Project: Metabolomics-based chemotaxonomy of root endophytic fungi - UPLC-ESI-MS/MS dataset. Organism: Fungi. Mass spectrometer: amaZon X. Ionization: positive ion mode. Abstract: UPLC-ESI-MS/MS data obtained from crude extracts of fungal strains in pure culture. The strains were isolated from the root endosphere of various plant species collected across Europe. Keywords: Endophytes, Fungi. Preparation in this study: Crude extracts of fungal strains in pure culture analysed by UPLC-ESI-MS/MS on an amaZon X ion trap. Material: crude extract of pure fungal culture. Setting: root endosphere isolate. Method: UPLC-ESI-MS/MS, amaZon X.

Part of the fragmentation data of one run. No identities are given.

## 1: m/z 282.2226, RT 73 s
Mass,Abund %
109.0461,8
111.1195,8
121.0839,12
123.1431,15
125.0563,4
134.0691,6
135.1001,15
137.1693,7
138.9806,7
149.1105,18
151.1614,7
167.1673,4
177.1604,15
184.1767,4
191.1334,13
194.9739,12
205.1895,4
209.0877,5
221.0746,5
226.0827,45
241.8086,5
245.2002,12
247.2362,100
248.1783,5
263.2489,18
264.3056,6
265.2443,78
266.1721,7

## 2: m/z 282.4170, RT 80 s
Mass,Abund %
109.1303,6
111.0914,8
121.1263,6
135.1616,13
137.1766,3
139.1311,8
147.0735,4
149.1017,10
151.0868,8
153.1273,4
163.1154,10
165.1909,3
177.0956,8
181.0841,3
191.1363,15
195.0018,9
205.1461,4
212.1454,5
226.0402,24
236.8470,4
237.0705,3
245.2111,8
246.2141,4
247.2395,100
263.1612,18
263.7973,3
265.2253,62
266.2118,9

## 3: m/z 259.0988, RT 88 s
Mass,Abund %
101.1153,8
102.9167,10
103.1193,11
107.9902,8
139.9593,7
144.0844,40
147.0736,7
149.1331,15
171.1434,14
173.1468,12
173.9658,100
179.1682,8
181.0217,8
187.0747,22
200.1811,13
201.2410,12
202.8969,7
207.0716,8
208.1794,13
211.9905,8
217.0842,10
220.9590,11
230.2656,14
235.8327,19
240.0915,23
240.7587,14
241.0781,26
242.1260,24

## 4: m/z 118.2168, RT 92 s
Mass,Abund %
108.0528,100

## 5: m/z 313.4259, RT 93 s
Mass,Abund %
109.1180,26
125.1247,45
139.9281,33
166.1466,41
172.2091,74
175.0449,27
195.1235,32
209.0532,22
213.0844,28
219.1783,22
228.1493,28
238.0824,54
239.1689,44
252.9439,20
257.1471,100
258.3040,24
269.3242,53
270.1854,20
274.9596,28
277.1201,20
279.1532,33
286.0649,21
293.9994,22
294.9104,38
295.1937,58
297.0539,61
308.0546,57
311.7579,47

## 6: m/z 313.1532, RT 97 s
Mass,Abund %
101.1156,31
109.1415,100
123.1640,45
133.0419,72
137.1405,40
147.1120,61
165.1180,82
172.1534,57
195.1157,42
207.9906,36
219.1320,41
235.0230,43
237.2266,46
239.2653,33
249.0186,48
252.9814,62
253.1764,69
257.1790,35
267.1736,65
269.7458,35
277.1277,59
285.8712,47
291.9313,43
293.1575,57
295.2180,60
295.8486,31
296.2848,97
297.0334,38

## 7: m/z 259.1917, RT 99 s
Mass,Abund %
103.1386,26
114.9191,7
123.1330,18
129.1158,7
145.1626,16
160.0521,9
173.9626,100
187.0026,42
199.1489,11
200.2092,17
201.1157,13
206.8969,13
212.1851,11
212.9614,8
213.8651,10
217.1155,17
221.0618,18
222.9838,28
223.8658,10
228.1157,13
228.9902,11
235.8399,11
237.1835,18
238.0843,17
238.9663,16
240.1468,13
240.9041,20
256.0878,14

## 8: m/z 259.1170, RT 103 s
Mass,Abund %
100.9565,6
103.1176,26
111.0934,25
134.8349,9
135.1554,4
144.0597,7
145.1723,6
147.0225,5
173.0844,6
174.0048,100
174.9593,6
183.1103,17
187.1135,27
188.0834,7
195.2413,10
199.1155,18
207.1158,6
220.9904,7
222.1152,6
230.1950,14
230.8644,5
233.9285,9
236.8742,13
239.0279,11
240.0223,21
240.8867,6
241.1517,8
243.8968,9

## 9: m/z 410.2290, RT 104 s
Mass,Abund %
135.1586,12
161.1509,11
161.9967,24
162.1463,11
163.0618,10
189.8093,14
190.0723,52
191.0460,22
215.1143,11
217.1861,12
231.1248,11
257.2324,11
259.1791,16
283.1378,100
284.1545,19
287.1517,11
289.0240,35
301.2149,12
328.3442,14
345.0038,17
363.0717,22
363.8401,11
383.1449,20
388.3059,11
391.0616,23
391.2773,25
393.2611,38
393.9320,12

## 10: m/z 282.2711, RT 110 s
Mass,Abund %
109.1486,9
111.1332,7
114.1164,4
125.1642,5
135.1367,14
139.0695,6
147.1039,4
149.1624,23
153.1394,3
161.1516,4
163.1557,25
177.1859,12
191.1174,10
198.1725,4
205.2227,7
224.2822,4
226.0334,37
235.0851,6
236.0842,4
236.9861,4
245.0897,5
247.2214,100
247.9513,6
248.2133,6
263.0752,40
264.1158,5
264.8596,8
265.2283,67

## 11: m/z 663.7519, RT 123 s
Mass,Abund %
386.8354,4
495.2231,31
496.2362,16
497.2446,5
519.0532,4
534.9781,4
551.2771,81
552.2184,35
553.2417,6
554.9595,5
570.3981,4
607.3231,100
608.2294,17
608.4342,4
609.2637,7
616.0504,5
616.8785,6
617.7006,5
618.0160,4
625.8160,5
626.0860,3
629.9593,3
639.8655,4
641.4544,4
642.5855,3
643.5224,3
644.7787,4
646.6691,4

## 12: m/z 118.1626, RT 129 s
Mass,Abund %
108.1449,100

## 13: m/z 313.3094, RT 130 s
Mass,Abund %
109.0760,30
111.0225,23
121.0967,33
149.0402,28
151.0229,32
161.0706,19
171.9949,23
199.8655,28
204.9596,29
225.0543,21
226.0217,35
235.0841,23
236.8734,21
257.1379,100
258.2084,33
265.8657,23
270.7407,20
273.3353,21
284.9066,20
291.1328,33
293.2472,19
293.9742,39
294.2712,56
295.0661,37
295.9661,37
296.9885,40
297.1597,52
308.9356,19

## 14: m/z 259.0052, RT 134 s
Mass,Abund %
106.1381,9
111.0429,4
121.1333,17
124.9901,4
132.1468,6
139.0220,10
143.9805,11
144.1523,8
158.0219,4
161.0514,8
174.0455,100
187.1342,28
200.1157,9
211.1160,10
214.8749,9
217.1085,22
217.8653,12
219.2480,12
228.8695,4
230.1760,23
231.1808,14
237.2089,5
239.2952,28
240.1776,5
241.0510,34
241.7604,15
243.1468,8
256.8647,4

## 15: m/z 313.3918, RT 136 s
Mass,Abund %
111.1377,29
121.0369,29
128.9277,23
145.1888,43
167.0529,34
172.1357,32
183.0629,37
189.9587,22
227.0844,25
236.0533,30
237.1700,29
239.2058,72
257.2492,100
265.8030,34
266.1825,22
267.0154,27
269.8274,58
277.3345,61
282.3050,31
283.9080,39
288.8502,62
294.3297,32
295.1544,73
296.2748,28
297.2645,64
298.1479,23
307.1471,24
309.8040,44

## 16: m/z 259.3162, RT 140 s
Mass,Abund %
104.1157,6
114.1012,5
114.9271,15
124.0508,18
138.0530,5
143.0929,12
144.0946,6
146.9800,10
154.9908,9
168.9906,5
173.9870,100
174.9985,9
177.2095,11
183.1778,7
187.0264,14
200.1853,11
203.0621,25
204.9281,8
214.1472,8
216.2097,7
221.2094,5
234.9905,14
235.8519,22
239.9225,9
240.9083,41
241.2288,5
242.1973,5
257.1262,9

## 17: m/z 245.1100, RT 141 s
Mass,Abund %
118.1151,14
119.0773,19
120.0105,58
128.9925,13
130.9907,13
144.0842,14
147.0554,15
151.0844,34
158.0818,21
164.9974,70
166.1314,26
185.2092,27
186.8969,23
188.8028,13
191.9521,25
201.0217,18
203.0751,19
203.8983,13
214.8112,27
215.0375,48
217.0917,100
221.8655,17
223.1642,75
225.0825,44
225.2667,32
225.9290,27
228.1318,18
229.9286,25

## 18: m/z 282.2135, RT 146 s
Mass,Abund %
109.0270,9
111.1178,10
121.1374,8
135.0717,12
137.1125,7
139.1684,7
142.0336,8
149.0253,16
149.1739,7
151.1588,10
163.1322,14
167.1505,8
175.0277,6
177.2065,7
191.1543,6
203.1024,8
205.0335,7
212.2039,6
217.1075,7
226.0664,21
237.0471,8
245.0465,13
247.2057,100
248.1756,8
263.1025,26
264.0496,10
265.1946,78
266.2156,8

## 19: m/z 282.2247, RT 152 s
Mass,Abund %
107.1055,14
121.0467,4
123.0879,11
135.1061,14
149.1779,15
156.1591,4
163.0282,8
165.1508,8
167.1045,4
177.1383,5
184.1502,7
186.9972,4
189.0989,4
191.1882,7
195.1062,4
205.2117,6
217.0175,4
221.1197,4
223.9777,4
226.0497,26
227.0854,4
237.0259,8
245.1691,10
247.1838,100
248.2838,6
263.0646,14
265.2028,57
266.2516,5

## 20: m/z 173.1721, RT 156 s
Mass,Abund %
127.1179,80
128.9174,3
130.9606,11
136.1780,29
140.9552,38
142.9852,10
148.8917,57
152.9980,100
154.0716,64
154.9579,19

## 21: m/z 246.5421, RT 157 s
Mass,Abund %
120.0727,58
121.0840,7
135.1463,5
144.0285,18
146.8659,10
157.0842,13
159.0032,11
161.1775,6
171.1151,9
183.1781,8
184.9929,12
189.0844,12
190.8991,17
199.0023,5
200.0530,8
205.2409,6
208.9394,18
209.1115,5
217.1030,100
218.0270,6
218.9904,12
220.0218,21
223.8025,5
227.0063,29
228.0468,27
228.8760,30
229.1481,17
233.8350,10

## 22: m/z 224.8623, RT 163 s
Mass,Abund %
121.1156,16
128.9276,18
136.1781,33
137.1018,17
141.1155,15
146.0633,33
147.8348,25
149.1234,24
158.8980,26
164.9599,12
176.9311,40
177.0508,17
178.1021,50
180.8842,15
182.1529,100
182.8968,11
183.1192,19
189.0530,18
191.1424,13
195.0085,24
200.9512,17
201.9600,33
203.8340,14
205.0012,97
205.9876,56
207.0970,27
209.0219,18
219.8338,14

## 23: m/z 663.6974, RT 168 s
Mass,Abund %
384.0844,4
495.1926,20
495.4919,3
496.2440,13
513.5205,5
527.2719,4
551.2659,82
552.2831,21
553.3700,5
560.0852,4
569.7994,4
586.7407,3
597.7091,4
603.7036,7
607.3185,100
608.3217,32
609.0828,3
616.6461,7
617.5394,5
618.0682,6
619.1816,5
619.8998,3
627.6817,4
636.8682,5
642.1495,5
643.9290,9
644.9457,8
646.0525,3

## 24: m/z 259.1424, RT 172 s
Mass,Abund %
117.0463,8
149.0533,8
150.1471,9
158.0217,14
160.9865,16
168.9920,10
172.1155,15
173.0777,25
173.9819,100
182.0219,16
189.2095,11
198.8947,12
216.9849,13
221.0422,13
228.0216,8
229.1186,15
230.0588,26
230.2263,18
230.8184,14
233.9905,18
235.7719,10
238.8685,10
239.8391,9
240.0383,17
240.2877,21
240.9678,18
242.2100,9
253.7447,26

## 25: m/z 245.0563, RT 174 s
Mass,Abund %
103.1152,12
126.1156,13
131.1467,7
138.0220,16
159.1480,11
161.1466,8
165.0605,99
166.0337,8
173.0030,16
187.0840,10
187.9881,17
199.0256,25
199.8348,13
205.0531,8
206.9590,8
215.0435,15
215.2427,20
217.0703,100
221.9105,51
223.0534,15
223.9496,5
224.1505,11
225.0111,93
225.9983,6
227.0399,37
228.1368,29
232.7405,6
239.8352,8

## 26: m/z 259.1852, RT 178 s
Mass,Abund %
103.1268,17
136.1467,7
137.1156,17
144.0525,4
146.0531,11
164.1151,4
165.8344,6
173.9689,100
175.0835,4
177.1275,9
197.1389,6
199.1159,4
199.9285,4
201.1461,5
203.0840,10
212.0806,9
213.1171,6
215.0834,5
216.0526,5
220.1780,9
229.0471,17
239.1244,6
240.0070,55
240.1929,9
241.0555,11
241.7716,4
250.0218,4
257.1139,14

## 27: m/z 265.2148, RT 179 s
Mass,Abund %
121.1224,17
131.1044,18
135.1350,16
142.9689,12
147.0796,15
149.0949,45
158.9681,20
161.0654,25
163.0758,49
173.0818,11
175.0545,13
177.0879,44
183.1162,13
189.0542,30
191.1054,22
199.0797,15
201.1502,38
205.0659,14
207.0436,23
211.0700,14
217.0972,16
219.0686,37
221.0227,19
229.0849,16
235.0263,25
237.0342,13
245.1828,34
247.0561,100

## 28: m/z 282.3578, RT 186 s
Mass,Abund %
107.1072,5
109.1334,6
121.1213,5
125.1255,5
128.1567,6
134.1769,4
135.1203,8
136.1769,3
137.1397,3
149.1026,12
162.1011,3
165.1897,4
177.0880,5
191.1107,6
192.1331,3
193.0011,4
221.1184,5
223.0838,4
225.9861,19
237.0117,7
239.1713,7
245.1852,9
247.2139,53
248.0774,3
263.0845,9
264.0591,3
265.1321,100
266.2256,8

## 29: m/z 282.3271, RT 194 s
Mass,Abund %
109.0674,8
121.0918,10
123.1213,8
125.1344,7
133.0686,12
135.0880,12
137.1393,14
149.1292,17
159.1147,10
163.1459,16
175.0756,10
177.1084,17
189.0447,8
191.0977,22
193.0964,8
199.0866,8
207.1586,9
217.0921,22
221.1262,9
226.0349,34
226.9607,8
235.1178,8
245.1863,32
246.1199,8
247.2505,95
248.1791,12
263.1559,52
265.1670,100

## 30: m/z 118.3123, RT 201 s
Mass,Abund %
100.0501,100

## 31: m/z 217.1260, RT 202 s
Mass,Abund %
144.0995,18
145.0549,20
159.1469,14
170.9481,5
172.9595,9
173.1927,3
175.1384,22
176.8944,5
180.8921,23
181.1184,11
184.2093,23
185.0842,8
187.0494,50
189.0213,16
192.8341,9
197.0195,31
197.8033,18
198.1800,29
198.9790,100
199.2337,29
200.2324,66
200.8788,36

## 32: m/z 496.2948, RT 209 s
Mass,Abund %
259.0673,2
390.1009,3
408.1186,100
409.1208,24
410.1907,4
418.1199,10
419.1063,2
436.0824,3
454.1026,8
455.1620,2

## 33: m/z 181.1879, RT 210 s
Mass,Abund %
117.0893,31
118.0529,6
129.8331,2
136.9595,3
157.0211,2
159.8958,3
162.0900,3
163.0571,100
164.0185,4

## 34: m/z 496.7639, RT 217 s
Mass,Abund %
242.1244,2
258.9470,4
260.1216,3
333.0596,3
334.2063,3
335.1191,3
338.1121,3
374.1564,5
390.0696,3
392.0846,14
407.0060,18
408.1352,45
409.1629,9
410.1232,100
411.1446,6
417.9969,3
418.1585,4
420.1162,7
435.0209,5
436.0892,5
438.0592,4
438.9946,4
452.0269,7
456.1639,3
459.1258,3
478.4546,3
479.0142,9
480.0594,9

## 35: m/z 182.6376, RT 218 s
Mass,Abund %
102.9592,20
110.9939,18
123.0372,100
135.0518,6
141.1141,6
146.0531,44
153.1454,8
162.9891,5
163.8704,39
164.0949,8
179.8663,35

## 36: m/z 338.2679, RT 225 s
Mass,Abund %
176.0794,4
190.1071,6
202.0599,3
205.0123,2
214.0910,2
218.0956,4
222.0635,4
232.0894,28
233.0778,7
242.0750,6
250.1080,100
251.1023,18
260.1045,46
261.1237,6
264.0673,7
265.1665,4
278.0940,11
279.0882,2
294.2113,2
296.0962,30
297.1400,4
320.1315,23
321.1321,5

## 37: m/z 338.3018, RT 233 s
Mass,Abund %
176.1204,8
187.2206,5
190.0642,4
204.0458,5
204.8860,4
219.1032,5
232.1544,20
233.0861,13
233.8657,5
242.0987,9
250.1241,100
251.0911,15
260.1182,33
261.0675,11
262.9293,4
264.0342,11
265.1428,9
278.1143,9
279.0941,5
281.0106,4
294.1091,7
296.1245,26
297.0722,8
303.0867,7
319.1495,14
320.0767,20
320.9641,13
322.0372,5

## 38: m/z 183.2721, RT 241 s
Mass,Abund %
109.0837,9
117.1023,46
122.9786,100
123.1442,22
124.9901,7
137.1146,31
141.8916,94
145.0202,27
159.9689,8
163.1310,74
164.0141,63
165.0878,89
167.9239,7

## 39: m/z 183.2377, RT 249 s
Mass,Abund %
139.1104,4
140.9576,10
141.9842,48
153.0476,8
163.0953,100
163.8640,46
164.1292,19
173.9271,15

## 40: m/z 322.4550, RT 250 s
Mass,Abund %
159.1506,22
175.1285,19
185.1027,13
189.1030,12
195.0467,14
199.1822,11
201.0551,12
205.0593,18
215.0964,13
217.1150,21
222.0540,19
223.0746,11
227.1570,23
234.1286,69
235.0703,19
243.0660,16
245.0496,35
257.0786,33
259.0369,13
261.1466,33
262.1011,11
263.0756,71
281.0721,100
285.0263,16
292.9814,15
302.9765,47
304.0779,32
305.0925,39

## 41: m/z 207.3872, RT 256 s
Mass,Abund %
126.0215,10
131.0765,19
136.0534,9
137.0760,36
139.1777,7
145.1165,100
149.0530,11
159.1468,18
163.1213,36
164.9884,3
170.8961,7
175.1456,11
177.0555,82
178.9595,54
180.0222,39
186.9760,20
189.1805,33
190.1493,21
190.9973,12

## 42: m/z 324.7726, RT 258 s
Mass,Abund %
117.1270,12
145.1116,40
158.0827,12
159.1409,15
161.1075,14
173.1146,82
175.0780,11
187.0744,10
191.0816,36
201.1700,15
203.1117,11
207.0893,28
217.1160,12
229.0809,16
235.0936,17
245.0069,100
245.9328,15
247.0921,20
263.0637,36
265.1465,18
268.9873,26
279.1244,12
281.1577,18
287.0168,51
289.1133,14
305.0586,84
306.0249,25
307.0797,43

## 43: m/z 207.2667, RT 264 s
Mass,Abund %
123.1113,12
124.9593,12
136.0423,9
136.9474,25
137.0954,14
146.0836,12
148.9591,23
151.0763,11
161.1465,9
163.0879,17
165.0830,19
170.9919,28
177.0764,100
186.9053,19
187.1341,18
187.9904,17
189.1236,30
189.9317,34
190.9697,34

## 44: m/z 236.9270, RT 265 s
Mass,Abund %
108.0348,5
118.0639,100
134.9754,2
149.9366,6
159.0743,3
177.0506,11
177.9359,4
189.1374,2
193.1116,3
195.0326,15
217.1028,6
219.0241,12

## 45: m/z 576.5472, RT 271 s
Mass,Abund %
183.0503,20
184.1148,5
211.1104,43
223.0659,12
251.1223,56
307.0711,4
309.0668,10
324.2557,5
325.1771,5
326.1866,94
327.2239,7
392.2595,12
433.3774,8
439.1818,14
440.3001,6
460.8771,5
461.2619,100
462.2211,16
490.0224,5
539.0325,5
540.0786,7
553.7719,4
556.9653,14
557.9523,7
558.1953,6
558.8809,10
560.0270,8
567.5880,10

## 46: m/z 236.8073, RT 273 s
Mass,Abund %
108.0038,3
111.0588,4
118.0319,100
149.9638,6
151.1068,2
157.1900,2
175.0941,4
177.0197,6
183.0843,2
189.0743,3
193.0560,2
195.0192,15
217.0877,14
218.1130,2
219.0414,7

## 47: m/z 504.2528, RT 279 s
Mass,Abund %
177.1237,9
205.0827,10
221.0906,4
249.0554,4
355.1995,6
371.3043,4
373.0878,5
374.1570,3
415.1792,6
440.9891,3
443.2210,4
458.2683,3
459.2305,78
459.8417,3
460.0587,7
460.2644,14
467.0082,3
468.0127,5
468.7467,3
469.1200,12
469.5233,4
475.0142,3
485.0373,9
486.0890,8
486.7520,6
487.2231,100
488.2198,21
489.1154,3

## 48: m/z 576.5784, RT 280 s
Mass,Abund %
211.1423,24
251.0883,38
291.0576,17
293.0800,21
323.0743,10
324.2051,9
326.1864,63
327.1910,12
334.0919,9
379.0504,10
461.2587,100
461.9978,11
462.2699,24
501.1325,16
502.0399,49
503.1522,15
516.0680,27
517.0080,12
530.0095,9
539.0585,30
540.1376,21
540.9387,23
546.8482,10
556.9557,47
557.1822,12
558.0239,42
558.9968,31
560.0065,16

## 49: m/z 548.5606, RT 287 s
Mass,Abund %
176.9940,8
205.0694,12
221.0893,4
249.0828,4
265.0737,8
283.0247,3
293.1509,4
328.0331,4
415.2425,6
459.2935,5
460.2065,3
470.3427,3
471.0751,4
502.0380,5
502.8569,3
503.2705,50
504.2962,16
511.1762,3
511.9321,3
512.8715,3
513.2999,5
514.2208,3
521.9445,4
528.9187,3
530.0107,4
531.2041,100
532.1532,19
533.1752,3

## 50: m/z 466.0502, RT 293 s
Mass,Abund %
244.1332,4
320.1535,8
340.9285,5
355.1477,6
368.0665,7
376.1485,13
378.1394,6
379.0629,5
387.1745,4
389.1272,5
390.1262,5
403.0768,7
405.0324,9
409.8924,9
418.8979,4
423.8472,4
425.9014,4
427.7872,4
430.9988,6
437.3687,5
437.9206,100
438.8871,24
439.8944,7
446.0814,9
447.0789,16
448.1091,18
449.1054,29
453.8776,5

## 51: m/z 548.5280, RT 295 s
Mass,Abund %
177.0379,8
205.0033,12
248.9452,10
277.1118,11
293.0932,18
309.1413,10
419.7125,9
433.7975,9
460.1994,13
475.1831,8
483.8768,8
487.0406,9
502.0017,9
503.2440,74
504.0801,10
510.1035,8
511.0410,11
511.8052,12
512.0219,9
513.1160,31
515.0426,14
526.3829,9
529.0427,22
530.1111,19
531.1849,100
531.9869,21
532.2211,12
533.1835,10
